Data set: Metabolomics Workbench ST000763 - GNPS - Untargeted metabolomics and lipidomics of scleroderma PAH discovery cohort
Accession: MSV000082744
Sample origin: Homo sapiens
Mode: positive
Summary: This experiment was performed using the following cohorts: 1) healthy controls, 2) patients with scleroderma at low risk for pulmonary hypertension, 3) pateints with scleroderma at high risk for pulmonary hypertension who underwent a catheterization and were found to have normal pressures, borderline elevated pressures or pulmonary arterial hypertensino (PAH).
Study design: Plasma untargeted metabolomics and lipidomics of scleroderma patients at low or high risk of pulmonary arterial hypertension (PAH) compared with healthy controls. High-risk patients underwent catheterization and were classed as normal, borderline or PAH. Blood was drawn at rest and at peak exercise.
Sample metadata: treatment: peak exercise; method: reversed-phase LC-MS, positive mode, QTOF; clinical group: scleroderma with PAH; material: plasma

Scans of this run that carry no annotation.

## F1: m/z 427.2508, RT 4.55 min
strong (>30%): 427.2467 179.0031
medium (5-30%): 164.9846 100.1140 323.0217 247.0613 329.1429
weak (<5%): 101.1174 345.1886

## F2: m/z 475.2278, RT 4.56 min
strong (>30%): 419.1631 475.2266
medium (5-30%): 418.1610 147.0227 363.1030 417.1568

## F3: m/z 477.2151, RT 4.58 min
strong (>30%): 417.1600 335.1770 361.0977
medium (5-30%): 279.1162 223.0530 271.2065 305.0337 215.1430

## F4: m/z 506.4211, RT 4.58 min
strong (>30%): 506.4213 88.1135 489.2130 88.0772 377.0928
medium (5-30%): 433.1606 419.3170 433.1409 321.0302 223.0578
weak (<5%): 116.1491 418.3753 100.1155 165.0320

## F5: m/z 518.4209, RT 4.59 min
strong (>30%): 518.4168 100.1128
medium (5-30%): 473.3188 361.1965 417.2485 417.1568
weak (<5%): 417.2646 305.1273 102.0910

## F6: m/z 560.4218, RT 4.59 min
strong (>30%): 560.4183
medium (5-30%): 88.1138 473.3197 417.1649
weak (<5%): 461.2935 417.2697

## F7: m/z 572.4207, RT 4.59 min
strong (>30%): 572.4231
medium (5-30%): 417.1617 473.3146 100.1136 417.2546 512.2199 335.1786 361.1906 305.1220 271.2107
weak (<5%): 417.2635 451.3606 335.1613 184.0799

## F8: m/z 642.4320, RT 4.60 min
strong (>30%): 625.3226
medium (5-30%): 642.4329 625.4093 569.2559 505.3562 513.1950 385.2912 512.1964 568.2585 119.0862 487.3402
weak (<5%): 511.1993 456.1305 491.3276

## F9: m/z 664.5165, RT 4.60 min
strong (>30%): 664.5124
medium (5-30%): 100.1134
weak (<5%): 623.3160 431.3380 621.3013 647.3660 604.4116 184.0725 647.4086 622.3062 445.3794 565.4034 629.5297 604.3699

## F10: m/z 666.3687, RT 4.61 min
strong (>30%): 621.3095 666.3672
medium (5-30%): 509.1837 565.2443

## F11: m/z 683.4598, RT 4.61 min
strong (>30%): 623.3154
medium (5-30%): 567.2515 511.1905 622.3128 510.1898 566.2498

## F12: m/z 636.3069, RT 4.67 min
strong (>30%): 621.3057
medium (5-30%): 565.2427 619.3101 565.1991
weak (<5%): 223.0508

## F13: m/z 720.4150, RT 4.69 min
strong (>30%): 720.4128
medium (5-30%): 621.3103 100.1138
weak (<5%): 83.0876 509.1859 718.1143 565.2484

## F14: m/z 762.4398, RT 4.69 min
strong (>30%): 762.4410 621.3057 142.1352 141.1371
medium (5-30%): 385.3539 184.0739 367.3348 385.3387 433.1455 141.1064 721.2678 141.1533 125.0026
weak (<5%): 703.2910

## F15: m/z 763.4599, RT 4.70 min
strong (>30%): 143.1546 763.4500
medium (5-30%): 703.3021 143.1175

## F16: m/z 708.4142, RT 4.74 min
strong (>30%): 88.1136 621.3091
medium (5-30%): 88.0768 706.1432 509.1849
weak (<5%): 565.2474

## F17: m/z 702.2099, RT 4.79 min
strong (>30%): 702.2135 355.0706 371.1003 429.0872 445.1170
medium (5-30%): 341.0196 281.0505 223.0634 667.1815 184.0736 267.0003 644.3015 643.2849 685.2458

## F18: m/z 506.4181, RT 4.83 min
strong (>30%): 88.1134 88.0773

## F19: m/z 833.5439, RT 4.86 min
strong (>30%): 833.5397 816.5139
medium (5-30%): 219.1741 598.3448 760.4524 542.2869 380.1831 648.3217
weak (<5%): 704.3887 486.2204 324.1181 362.1717

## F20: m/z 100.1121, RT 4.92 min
strong (>30%): 55.0579 83.0878 100.1143

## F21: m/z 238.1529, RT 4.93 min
strong (>30%): 196.1404 154.0977 196.1019 112.0487 84.0820 137.0329
medium (5-30%): 65.0446 196.9146 109.0776 181.0926 155.0875

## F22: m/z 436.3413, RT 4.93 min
strong (>30%): 149.0225 391.2913 419.3162
medium (5-30%): 279.1581 391.2735 261.1531 353.1969 275.1733 71.0893 167.0401 57.0726

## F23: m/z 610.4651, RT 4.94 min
strong (>30%): 431.3895 610.4606 165.0917
medium (5-30%): 593.4351 550.3190
weak (<5%): 494.2546

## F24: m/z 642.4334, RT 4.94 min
strong (>30%): 625.4148 642.4309
medium (5-30%): 105.0716 625.3264 505.3510 385.2877

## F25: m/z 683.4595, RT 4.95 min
strong (>30%): 683.4633 623.3166
medium (5-30%): 567.2603 59.0647 510.1893 511.1845 566.2587 666.3551
weak (<5%): 622.3026 610.2673 621.2900 584.1796

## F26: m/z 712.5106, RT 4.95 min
strong (>30%): 712.5187
medium (5-30%): 625.4088 88.1139 694.3604 613.5115 100.1159
weak (<5%): 74.0968 88.0733

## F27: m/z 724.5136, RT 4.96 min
strong (>30%): 724.5171
medium (5-30%): 683.2292 625.4116 100.1143
weak (<5%): 667.1860 625.3942 101.1093 119.0841 707.3832 102.1269 103.1345

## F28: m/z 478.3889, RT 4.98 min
strong (>30%): 88.1135 478.3856 88.0765
medium (5-30%): 433.3310

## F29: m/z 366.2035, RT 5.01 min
strong (>30%): 279.0934
medium (5-30%): 223.1030 201.0516 88.1144 282.1846 284.3013 139.0173 223.0675
weak (<5%): 296.9212 284.2908 265.1224 265.1638

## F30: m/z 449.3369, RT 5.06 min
strong (>30%): 449.3376 59.0635
medium (5-30%): 350.3369 350.1835

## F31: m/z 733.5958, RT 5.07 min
strong (>30%): 675.5423 184.0724
medium (5-30%): 733.5952

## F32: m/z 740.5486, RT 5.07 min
strong (>30%): 698.5272 697.5342
medium (5-30%): 722.5197 639.4421 184.0764 697.5001 638.4554 88.1136 359.2533 638.4435 514.4741 616.3987 88.0756 133.0909

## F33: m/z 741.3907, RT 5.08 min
strong (>30%): 741.3989 681.5362
medium (5-30%): 59.0639 119.0769
weak (<5%): 104.1113

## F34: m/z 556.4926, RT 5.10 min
strong (>30%): 371.2239 556.4869 113.0975
medium (5-30%): 539.4099 100.1126 265.1699 133.0858 89.0613 526.2079 177.1086 521.4255 95.0822 473.2315 458.4106

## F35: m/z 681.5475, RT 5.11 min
strong (>30%): 681.5538 621.3093 622.4783
medium (5-30%): 498.4793 509.1839 565.2523
weak (<5%): 664.4492 468.4811 59.0648 279.1148

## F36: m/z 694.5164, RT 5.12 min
strong (>30%): 579.5339 694.5161
medium (5-30%): 74.0984 407.2437

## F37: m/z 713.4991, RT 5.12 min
strong (>30%): 713.4962
medium (5-30%): 184.0723 654.4213
weak (<5%): 654.4634 444.2192 162.9516 503.3063 626.4999 654.3883 530.4286 475.2524 475.2832

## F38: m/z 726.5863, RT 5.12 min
strong (>30%): 726.5776
medium (5-30%): 184.0719 100.1127
weak (<5%): 697.5275 185.0748 709.4122 562.4185 575.3543 638.4493 708.5438 514.4600 691.5026

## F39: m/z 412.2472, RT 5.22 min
strong (>30%): 100.1134 412.2512
medium (5-30%): 83.0859

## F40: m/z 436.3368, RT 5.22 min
strong (>30%): 436.3407 391.2767 149.0248 352.2069
medium (5-30%): 353.1887 279.1627 419.1483
weak (<5%): 149.0321

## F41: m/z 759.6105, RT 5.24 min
strong (>30%): 701.5585
medium (5-30%): 184.0735 759.6059

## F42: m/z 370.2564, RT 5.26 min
strong (>30%): 370.2573 361.2504 162.9458
medium (5-30%): 222.0225 118.9226 100.1140 262.2522 361.2680 269.1436
weak (<5%): 166.0607 353.3453

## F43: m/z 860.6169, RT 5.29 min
strong (>30%): 842.5966 518.4916
medium (5-30%): 262.2524 536.5049 500.4816 680.5434
weak (<5%): 802.5358

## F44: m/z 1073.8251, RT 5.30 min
strong (>30%): 723.5392 1073.8184
medium (5-30%): 664.4691
weak (<5%): 540.4830

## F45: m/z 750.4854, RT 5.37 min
strong (>30%): 750.4875
medium (5-30%): 691.4854 567.4894 651.3794
weak (<5%): 100.1138 567.4368 566.4866 595.3092 690.4882 539.2560 253.1184 159.0784 231.0718 653.4681

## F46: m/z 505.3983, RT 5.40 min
strong (>30%): 505.3951 59.0622
weak (<5%): 100.1134

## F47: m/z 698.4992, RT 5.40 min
strong (>30%): 698.4916
medium (5-30%): 639.4496 653.4244 638.1456 653.4627 119.0853
weak (<5%): 533.3887 653.4933

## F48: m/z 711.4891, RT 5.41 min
strong (>30%): 652.4662 528.4750

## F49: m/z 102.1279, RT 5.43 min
strong (>30%): 102.1298 60.0481
medium (5-30%): 60.0847 58.0684 74.0986

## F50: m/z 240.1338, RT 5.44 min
strong (>30%): 240.1355 127.0876 85.0408
medium (5-30%): 149.0280 139.0889 180.9766 84.0799 84.0889
weak (<5%): 180.1133

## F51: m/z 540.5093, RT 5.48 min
strong (>30%): 540.5042
medium (5-30%): 420.3289 241.2167 59.0647 95.0890
weak (<5%): 100.1113 132.1370

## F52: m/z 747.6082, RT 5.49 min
strong (>30%): 747.5997 689.5589 184.0730
weak (<5%): 729.5920

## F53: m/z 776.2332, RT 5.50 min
strong (>30%): 776.2336 593.4543 717.4437 371.0984 355.0694 617.1757
medium (5-30%): 749.5496 503.0994 616.1787 445.1186 730.5317 281.0515 429.0915 752.4999

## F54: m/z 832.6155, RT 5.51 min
strong (>30%): 774.5654 184.0741
medium (5-30%): 647.4463 687.4733 675.4360 676.4546 750.5644 815.4230
weak (<5%): 607.4321 774.4458 550.3513

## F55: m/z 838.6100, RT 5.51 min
strong (>30%): 780.5515
medium (5-30%): 838.6054 184.0723 753.5222

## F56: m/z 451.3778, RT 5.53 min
strong (>30%): 352.3551 451.3759 409.3288
medium (5-30%): 367.1843 165.0896 368.2060 177.0898 391.3145 352.2096 309.1770 307.2344 59.0628 100.1135 163.0724

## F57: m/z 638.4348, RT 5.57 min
strong (>30%): 638.4255 621.3060
medium (5-30%): 88.1135 509.1777 565.2485
weak (<5%): 88.0778 495.2666 271.2029

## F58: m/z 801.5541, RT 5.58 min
strong (>30%): 219.1735 801.5474 784.5212
medium (5-30%): 203.1426 728.4601

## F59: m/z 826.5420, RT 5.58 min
strong (>30%): 826.5312
medium (5-30%): 767.4576 643.4664 808.5865
weak (<5%): 184.0728 621.4813 823.8906

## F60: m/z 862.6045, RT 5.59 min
strong (>30%): 804.5464 862.5998
medium (5-30%): 184.0719 585.5229 627.3926 802.5299 520.4976
weak (<5%): 219.1738

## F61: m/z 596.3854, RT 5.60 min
strong (>30%): 596.3917 551.3265 439.2041 495.2617
medium (5-30%): 383.1449 327.0852
weak (<5%): 459.0086

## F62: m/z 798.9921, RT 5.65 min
strong (>30%): 184.0695 780.5421 779.5432 699.6044 613.5284
medium (5-30%): 125.0017

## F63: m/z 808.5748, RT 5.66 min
strong (>30%): 808.5671
medium (5-30%): 184.0736
weak (<5%): 589.3405 185.0764 550.3536 650.4540 590.3507 650.4261 726.5692 678.4671 649.4639 537.3356 222.0891 666.4445

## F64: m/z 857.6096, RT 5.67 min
strong (>30%): 756.5520 758.5626 757.5530 813.5203 184.0734 580.5280 579.5260
medium (5-30%): 578.5236 778.5340 603.2794 476.3153 840.5660 502.3279 185.0764

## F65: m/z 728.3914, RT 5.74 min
strong (>30%): 728.3893 539.2218 567.2515 355.2840 669.4935 184.0721
medium (5-30%): 544.4969 668.4915 543.4907 669.4755 669.4651 545.5033 545.4752
weak (<5%): 339.0831

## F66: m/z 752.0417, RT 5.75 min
strong (>30%): 725.5576 752.0403
medium (5-30%): 719.4607 595.4655 184.0708 542.4921 666.4766 666.5082 703.5771 709.5892 705.5818 667.4904
weak (<5%): 573.4731

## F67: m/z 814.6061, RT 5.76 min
strong (>30%): 756.5535
medium (5-30%): 814.6029 184.0730

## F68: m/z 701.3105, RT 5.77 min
strong (>30%): 184.0741
medium (5-30%): 268.2764

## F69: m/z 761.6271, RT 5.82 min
strong (>30%): 703.5735
medium (5-30%): 184.0734 761.6229

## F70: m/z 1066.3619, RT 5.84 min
strong (>30%): 703.5721 725.5536 1066.3464 704.5775
medium (5-30%): 726.5572 184.0724 666.4813 667.4812 705.5831

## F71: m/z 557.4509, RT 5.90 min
strong (>30%): 557.4467
medium (5-30%): 59.0625 540.4279
weak (<5%): 372.2505 474.2722

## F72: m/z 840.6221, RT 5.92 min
strong (>30%): 782.5680
medium (5-30%): 840.6099 184.0733

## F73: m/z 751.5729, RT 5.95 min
strong (>30%): 751.5679 692.4955
medium (5-30%): 568.5045

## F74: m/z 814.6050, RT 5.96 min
strong (>30%): 756.5508 629.5386
medium (5-30%): 184.0727 628.5355 673.5164 627.5286

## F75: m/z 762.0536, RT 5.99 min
strong (>30%): 762.0515
medium (5-30%): 184.0695 756.5757 703.5608 669.4572 621.4974
weak (<5%): 478.3288 225.1576 752.5607 573.4764 185.0786 185.0901

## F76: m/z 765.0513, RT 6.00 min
strong (>30%): 623.4987 751.5720 184.0733 765.0419 624.5014 725.5649
medium (5-30%): 706.6056 579.5493 706.5432 337.2746 595.4733 706.5803 339.2812
weak (<5%): 185.0767

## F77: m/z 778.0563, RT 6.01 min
strong (>30%): 732.5527
medium (5-30%): 184.0731 727.5782 751.5596 751.5977 725.5494
weak (<5%): 544.5114

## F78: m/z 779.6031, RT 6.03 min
strong (>30%): 779.5954 184.0727
medium (5-30%): 733.5544 734.5542 732.5521 752.5681 735.5579 596.4769
weak (<5%): 720.4631 751.5776 729.5985 185.0781 754.5402 730.5876

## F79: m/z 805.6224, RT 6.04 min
strong (>30%): 805.6182
medium (5-30%): 184.0730
weak (<5%): 746.4753 782.5700 622.4855 787.6057

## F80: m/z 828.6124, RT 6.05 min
strong (>30%): 769.4767 645.4836
medium (5-30%): 623.5021

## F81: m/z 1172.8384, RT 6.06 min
strong (>30%): 806.5694 807.5702 732.5515
medium (5-30%): 733.5618 184.0724

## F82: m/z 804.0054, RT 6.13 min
strong (>30%): 783.5671 745.4756 782.5661 621.4830 184.0733 784.5729
medium (5-30%): 758.5694 802.0047 185.0782

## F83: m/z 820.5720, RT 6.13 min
strong (>30%): 820.5755
medium (5-30%): 761.4483 184.0742
weak (<5%): 758.5618 733.5558 637.4793 637.4476 162.9558

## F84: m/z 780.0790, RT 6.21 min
strong (>30%): 759.5694 758.5700 760.5736 184.0733 721.4730 597.4828
medium (5-30%): 575.5009 185.0754
weak (<5%): 146.9815

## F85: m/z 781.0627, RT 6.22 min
strong (>30%): 721.4732 597.4823 184.0729 722.4787
medium (5-30%): 758.5704 575.4999 598.4827 760.5711 759.5626 146.9808 761.5715 576.5043 781.0515 759.5900

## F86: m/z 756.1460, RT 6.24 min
strong (>30%): 184.0724
medium (5-30%): 185.0743 567.2401

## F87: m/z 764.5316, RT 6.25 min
strong (>30%): 579.5345 764.5328 623.5036

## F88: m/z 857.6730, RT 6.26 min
strong (>30%): 758.5667
medium (5-30%): 184.0732

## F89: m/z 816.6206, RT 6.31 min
strong (>30%): 758.5673
medium (5-30%): 184.0732

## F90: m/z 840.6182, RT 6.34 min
strong (>30%): 782.5699 655.5621
medium (5-30%): 184.0739 741.5256 600.5115

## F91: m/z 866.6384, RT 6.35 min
strong (>30%): 808.5842
medium (5-30%): 866.6353 184.0729
